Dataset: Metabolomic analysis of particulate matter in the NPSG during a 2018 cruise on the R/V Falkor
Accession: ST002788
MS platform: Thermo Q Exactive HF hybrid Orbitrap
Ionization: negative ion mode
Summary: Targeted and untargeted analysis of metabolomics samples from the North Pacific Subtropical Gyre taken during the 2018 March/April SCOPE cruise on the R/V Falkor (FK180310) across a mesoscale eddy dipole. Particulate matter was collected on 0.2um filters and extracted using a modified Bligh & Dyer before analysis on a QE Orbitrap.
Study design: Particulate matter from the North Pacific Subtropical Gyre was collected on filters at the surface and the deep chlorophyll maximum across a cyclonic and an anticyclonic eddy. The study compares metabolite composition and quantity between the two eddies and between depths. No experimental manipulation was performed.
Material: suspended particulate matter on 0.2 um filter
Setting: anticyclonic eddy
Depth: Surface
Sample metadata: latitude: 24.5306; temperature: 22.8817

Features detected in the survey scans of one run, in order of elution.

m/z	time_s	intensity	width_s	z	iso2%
830.729	1283	4.5e5	31	-	-
149.046	1283	3.2e5	13	-	-
156.942	1283	3.1e5	20	-	-
434.842	1283	3.1e5	14	-	-
335.398	1283	2.9e5	10	-	-
61.017	1283	2.7e5	12	-	-
273.926	1283	2.5e5	8	-	-
349.884	1283	2.3e5	11	-	-
81.014	1283	2.2e5	13	-	-
124.001	1284	6.2e5	67	-	-
514.819	1284	4.7e5	6	-	-
747.247	1284	4.1e5	17	-	-
885.695	1284	3.8e5	15	-	-
462.868	1284	3.3e5	19	-	-
545.819	1284	3.2e5	17	-	-
369.386	1284	2.8e5	9	-	-
617.777	1284	1.8e5	6	-	-
878.708	1285	5.3e5	50	-	-
761.751	1285	4.0e5	63	-	-
757.748	1285	3.8e5	26	-	-
61.017	1285	3.0e5	14	-	-
653.795	1285	2.7e5	10	-	-
788.730	1285	2.5e5	11	-	-
747.422	1285	1.8e5	6	-	-
157.123	1285	1.7e5	13	-	-
87.044	1285	1.4e5	11	-	-
674.269	1286	6.2e5	16	-	-
752.757	1286	3.9e5	9	-	-
575.789	1286	3.5e5	12	-	-
822.719	1286	3.3e5	8	-	-
822.755	1286	2.8e5	6	-	-
311.882	1286	2.8e5	8	-	-
507.334	1286	1.8e5	6	-	-
91.021	1286	1.8e5	10	-	-
227.336	1287	3.8e5	29	-	-
71.982	1287	3.8e5	8	-	-
394.850	1287	2.4e5	12	-	-
443.853	1287	2.2e5	12	-	-
111.055	1288	5.2e5	6	-	-
352.868	1288	4.8e5	11	-	-
262.908	1288	3.5e5	24	-	-
138.066	1288	3.2e5	15	-	-
160.051	1288	3.0e5	5	-	-
248.928	1288	2.5e5	10	-	-
769.240	1288	1.8e5	6	-	-
94.029	1288	1.5e5	7	-	-
302.891	1289	5.0e5	9	-	-
342.883	1289	4.7e5	12	-	-
418.841	1289	3.9e5	10	-	-
363.860	1289	2.6e5	7	-	-
152.046	1289	2.3e5	7	-	-
161.046	1289	2.2e5	6	-	-
166.061	1289	1.8e5	6	-	-
199.170	1289	1.0e5	5	-	-
284.899	1289	4.4e5	11	-	-
865.372	1289	3.3e5	11	-	-
383.857	1289	3.2e5	5	-	-
432.816	1289	3.0e5	6	-	-
239.930	1289	2.7e5	11	-	-
821.719	1290	6.5e5	11	-	-
760.080	1290	6.0e5	3	-	-
704.767	1290	5.5e5	17	-	-
694.265	1290	5.5e5	4	-	-
843.382	1290	5.3e5	26	-	-
246.904	1290	4.9e5	10	-	-
689.437	1290	4.9e5	12	-	-
288.896	1290	4.8e5	9	-	-
651.783	1290	4.6e5	24	-	-
727.251	1290	4.5e5	31	-	-
641.283	1290	4.4e5	15	-	-
648.767	1290	3.5e5	11	-	-
171.067	1290	3.4e5	14	-	-
670.762	1290	3.2e5	11	-	-
147.067	1290	3.2e5	9	-	-
90.970	1290	2.6e5	9	-	-
187.062	1290	2.2e5	5	-	-
159.067	1290	1.9e5	6	-	-
